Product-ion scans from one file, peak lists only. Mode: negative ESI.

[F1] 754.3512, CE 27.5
mass, I
61.9870, 100

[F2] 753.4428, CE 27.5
mass, I
197.1176, 100
277.2170, 49
59.0125, 16
433.2069, 6
198.1210, 5
253.0927, 5
169.1224, 5
278.2199, 4

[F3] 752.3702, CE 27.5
mass, I
61.9870, 100

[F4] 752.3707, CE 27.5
mass, I
61.9870, 100

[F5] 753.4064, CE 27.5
mass, I
209.1176, 100
289.1808, 28
307.1913, 25
227.1283, 13
61.9870, 13
253.0925, 10
163.1120, 8
207.1020, 7
59.0125, 6
210.1210, 6

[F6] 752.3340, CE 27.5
mass, I
61.9870, 100

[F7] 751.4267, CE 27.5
mass, I
223.1334, 100
309.2069, 54
197.1175, 47
253.0925, 17
291.1965, 15
205.1227, 10
195.1383, 9
459.2239, 9
111.0803, 8
224.1368, 7

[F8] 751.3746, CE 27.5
mass, I
75.0074, 100
397.1346, 5
277.2170, 3

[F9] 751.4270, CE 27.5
mass, I
223.1334, 100
309.2071, 44
197.1176, 30
253.0926, 16
459.2227, 12
291.1965, 11
205.1228, 10
195.1383, 9
235.0823, 9
224.1365, 8

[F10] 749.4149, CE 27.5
mass, I
749.4147, 100
80.9639, 72
225.0069, 19
94.9796, 16
79.9560, 11
164.9855, 11
148.9905, 7
71.0125, 7
152.9853, 7
78.9846, 6

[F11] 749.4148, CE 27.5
mass, I
749.4147, 100
80.9639, 55
225.0069, 16
94.9796, 13
79.9560, 11
164.9855, 10
71.0126, 6
148.9904, 5
152.9854, 5
78.9846, 5

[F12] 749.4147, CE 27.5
mass, I
80.9639, 100
749.4147, 94
94.9796, 26
225.0070, 24
164.9854, 17
79.9560, 17
61.9870, 13
71.0125, 10
148.9905, 9
152.9853, 9

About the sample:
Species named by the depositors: Morella rubra
Instrument: Q Exactive
Title: Reference metabolome of Morella rubra, several tissues, redundant spectra removed
